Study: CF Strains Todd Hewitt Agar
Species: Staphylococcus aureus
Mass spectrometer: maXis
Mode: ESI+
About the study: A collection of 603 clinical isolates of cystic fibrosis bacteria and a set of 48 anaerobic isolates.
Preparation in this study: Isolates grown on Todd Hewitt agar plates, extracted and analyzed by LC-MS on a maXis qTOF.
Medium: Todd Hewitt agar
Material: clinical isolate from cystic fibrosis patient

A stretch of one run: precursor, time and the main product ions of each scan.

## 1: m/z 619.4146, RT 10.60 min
> 619.414, 1000
> 617.453, 243
> 507.287, 213
> 617.534, 208
> 616.574, 156
> 439.356, 148
> 65.890, 138
> 113.061, 136
> 378.887, 125
> 615.425, 125
> 232.136, 123
> 315.195, 123
> 510.314, 123
> 242.282, 121

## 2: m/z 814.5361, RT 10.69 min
> 814.536, 1000
> 200.121, 543
> 229.142, 434
> 812.560, 416
> 203.127, 406
> 812.070, 355
> 811.422, 321
> 215.145, 290
> 545.378, 249
> 399.229, 236
> 117.095, 232
> 258.165, 229
> 233.919, 225
> 145.095, 218

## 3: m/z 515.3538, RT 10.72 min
> 515.351, 1000
> 255.157, 239
> 469.311, 223
> 184.889, 221
> 181.130, 210
> 181.090, 190
> 513.413, 177
> 507.759, 174
> 474.974, 166
> 239.063, 158
> 381.784, 158
> 185.902, 153
> 447.008, 151
> 224.874, 146

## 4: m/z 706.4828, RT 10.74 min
> 706.490, 1000
> 704.454, 534
> 305.867, 236
> 312.238, 233
> 703.412, 224
> 371.158, 210
> 351.745, 204
> 504.284, 204
> 136.932, 201
> 155.051, 198
> 475.294, 192
> 316.202, 187
> 388.235, 187
> 469.328, 184

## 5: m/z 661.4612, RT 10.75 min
> 661.464, 1000
> 552.348, 845
> 550.358, 678
> 440.219, 672
> 551.323, 586
> 553.349, 552
> 260.124, 454
> 278.140, 443
> 440.320, 437
> 319.146, 419
> 467.349, 391
> 311.223, 385
> 290.218, 374
> 405.245, 374

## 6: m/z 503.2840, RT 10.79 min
> 503.282, 1000
> 501.432, 267
> 327.832, 209
> 352.809, 169
> 187.037, 144
> 444.339, 142
> 501.303, 140
> 252.874, 124
> 378.405, 124
> 500.711, 124
> 241.106, 122
> 190.091, 120
> 201.083, 118
> 137.082, 116

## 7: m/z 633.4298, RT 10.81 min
> 633.427, 1000
> 631.406, 302
> 521.307, 250
> 522.316, 158
> 373.178, 129
> 224.132, 117
> 631.518, 114
> 109.061, 111
> 117.095, 111
> 231.084, 104
> 101.075, 101
> 241.062, 95
> 287.148, 95
> 133.082, 91

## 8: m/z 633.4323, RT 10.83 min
> 633.432, 1000
> 521.310, 191
> 631.400, 188
> 237.113, 135
> 522.306, 83
> 577.368, 81
> 586.390, 79
> 249.182, 77
> 190.898, 76
> 217.944, 68
> 301.081, 68
> 509.342, 68
> 523.318, 68
> 631.454, 67

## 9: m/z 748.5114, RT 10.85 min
> 748.508, 1000
> 261.176, 464
> 157.119, 421
> 745.486, 392
> 745.561, 387
> 295.198, 368
> 206.137, 364
> 383.258, 330
> 485.276, 330
> 215.188, 325
> 44.975, 321
> 99.075, 321
> 405.362, 316
> 177.123, 306

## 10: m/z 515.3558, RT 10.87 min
> 515.358, 1000
> 513.420, 373
> 311.302, 156
> 513.462, 151
> 325.049, 149
> 425.331, 143
> 383.407, 134
> 218.917, 127
> 283.262, 127
> 469.313, 127
> 319.205, 125
> 413.242, 125
> 343.253, 123
> 445.305, 121

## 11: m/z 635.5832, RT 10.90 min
> 635.583, 1000
> 523.435, 375
> 633.571, 241
> 521.419, 129
> 579.509, 63
> 524.439, 62
> 522.417, 60
> 411.284, 44
> 633.676, 44
> 412.173, 37
> 366.910, 34
> 240.244, 34
> 409.266, 34
> 308.888, 32

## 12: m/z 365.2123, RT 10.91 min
> 363.240, 1000
> 90.998, 932
> 165.136, 898
> 162.089, 864
> 243.140, 848
> 289.123, 813
> 95.107, 712
> 310.315, 695
> 309.206, 661
> 262.193, 610
> 284.346, 576
> 186.223, 525
> 251.261, 407

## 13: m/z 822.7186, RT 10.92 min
> 283.175, 1000
> 819.709, 597
> 822.715, 561
> 263.149, 455
> 761.676, 451
> 818.740, 447
> 265.162, 366
> 108.107, 329
> 238.168, 309
> 114.153, 305
> 819.774, 297
> 820.701, 297
> 200.165, 281
> 117.116, 264

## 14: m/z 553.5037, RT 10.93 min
> 313.244, 1000
> 550.744, 642
> 553.505, 416
> 551.748, 412
> 551.465, 175
> 263.251, 124
> 315.243, 103
> 162.089, 93
> 314.248, 93
> 249.040, 89
> 216.966, 88
> 551.550, 88
> 163.184, 85
> 305.034, 78

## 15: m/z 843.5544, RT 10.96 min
> 843.555, 1000
> 841.591, 347
> 229.141, 331
> 553.394, 320
> 87.043, 303
> 175.133, 264
> 345.232, 259
> 244.174, 212
> 186.121, 201
> 145.097, 182
> 176.792, 182
> 258.160, 182
> 200.122, 179
> 592.906, 179

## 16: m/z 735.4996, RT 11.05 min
> 735.496, 1000
> 239.091, 535
> 733.487, 332
> 257.103, 168
> 733.981, 168
> 731.518, 160
> 676.480, 112
> 239.128, 96
> 674.461, 94
> 257.223, 83
> 279.082, 82
> 461.297, 80
> 732.432, 79
> 240.092, 78

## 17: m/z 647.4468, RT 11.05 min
> 647.446, 1000
> 645.490, 201
> 406.218, 122
> 304.150, 121
> 322.169, 117
> 463.301, 92
> 490.350, 92
> 378.224, 85
> 211.058, 79
> 644.518, 77
> 438.287, 76
> 286.141, 75
> 518.343, 70
> 574.400, 66

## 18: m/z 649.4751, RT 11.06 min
> 647.445, 1000
> 211.060, 214
> 286.142, 188
> 350.155, 157
> 304.150, 156
> 535.328, 154
> 536.360, 133
> 490.345, 131
> 322.160, 130
> 646.483, 124
> 176.108, 121
> 229.068, 121
> 245.112, 98
> 537.356, 94

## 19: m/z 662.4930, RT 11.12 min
> 662.495, 1000
> 551.372, 178
> 550.370, 175
> 420.305, 174
> 659.454, 93
> 603.464, 81
> 160.971, 80
> 543.303, 78
> 224.046, 77
> 103.019, 74
> 157.125, 73
> 308.181, 73
> 420.011, 73
> 567.646, 73

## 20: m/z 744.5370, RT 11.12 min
> 744.540, 1000
> 742.523, 302
> 688.504, 158
> 166.013, 150
> 632.398, 147
> 175.047, 144
> 195.001, 132
> 222.982, 126
> 195.098, 118
> 336.923, 116
> 575.999, 115
> 207.143, 107
> 336.227, 107
> 348.133, 107

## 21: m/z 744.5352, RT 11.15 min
> 744.534, 1000
> 742.516, 243
> 271.242, 65
> 234.170, 60
> 221.101, 54
> 251.089, 52
> 633.426, 51
> 699.409, 51
> 164.006, 50
> 634.397, 50
> 234.149, 49
> 280.152, 49
> 474.315, 48
> 461.326, 48

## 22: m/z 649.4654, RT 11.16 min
> 649.465, 1000
> 647.449, 284
> 213.076, 176
> 537.339, 115
> 535.320, 81
> 423.194, 57
> 425.215, 40
> 121.070, 39
> 211.063, 38
> 286.150, 38
> 193.048, 36
> 590.443, 36
> 267.153, 35
> 139.076, 34

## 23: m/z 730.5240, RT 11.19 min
> 730.525, 1000
> 294.132, 421
> 477.314, 198
> 478.329, 141
> 391.288, 103
> 727.461, 93
> 728.497, 90
> 619.397, 89
> 392.285, 87
> 558.367, 86
> 687.451, 80
> 686.437, 77
> 728.035, 75
> 276.123, 74

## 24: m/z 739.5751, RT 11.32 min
> 438.282, 1000
> 739.566, 738
> 735.478, 724
> 326.160, 671
> 308.147, 652
> 737.500, 548
> 193.159, 500
> 736.440, 471
> 309.151, 448
> 118.085, 443
> 420.337, 409
> 269.098, 333
> 737.453, 333
> 736.321, 329

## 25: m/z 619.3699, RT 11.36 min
> 619.370, 1000
> 617.464, 285
> 573.366, 250
> 614.533, 231
> 371.241, 218
> 616.574, 218
> 595.425, 208
> 162.051, 205
> 176.065, 205
> 391.028, 186
> 244.999, 183
> 309.327, 173
> 429.281, 173
> 435.954, 173

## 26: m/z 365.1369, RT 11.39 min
> 231.055, 1000
> 184.888, 884
> 132.064, 721
> 109.104, 686
> 185.886, 686
> 234.190, 628
> 229.842, 616
> 350.331, 616
> 234.988, 604
> 363.070, 604
> 333.163, 488
> 164.920, 453
> 90.975, 419
> 184.172, 407

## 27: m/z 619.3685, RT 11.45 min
> 619.364, 1000
> 616.578, 279
> 123.043, 199
> 617.467, 199
> 617.508, 180
> 515.329, 172
> 157.091, 167
> 247.089, 167
> 290.976, 167
> 226.954, 164
> 199.132, 159
> 179.034, 156
> 363.165, 156
> 357.177, 154

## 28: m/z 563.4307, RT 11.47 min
> 563.427, 1000
> 451.296, 528
> 561.327, 316
> 282.277, 261
> 560.520, 259
> 515.329, 198
> 203.059, 152
> 561.527, 152
> 516.326, 140
> 560.879, 134
> 380.253, 132
> 316.027, 130
> 187.045, 125
> 312.331, 119

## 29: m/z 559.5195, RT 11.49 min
> 559.517, 1000
> 557.480, 362
> 169.052, 198
> 557.452, 172
> 478.014, 162
> 151.041, 139
> 323.975, 139
> 272.165, 137
> 144.080, 127
> 223.884, 125
> 107.967, 123
> 222.868, 121
> 454.120, 121
> 118.086, 117

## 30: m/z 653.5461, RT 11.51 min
> 264.125, 1000
> 546.373, 791
> 544.360, 654
> 226.955, 551
> 192.139, 521
> 266.133, 392
> 432.233, 350
> 216.922, 346
> 225.075, 327
> 209.117, 270
> 283.264, 270
> 650.937, 270
> 199.168, 251
> 297.279, 243
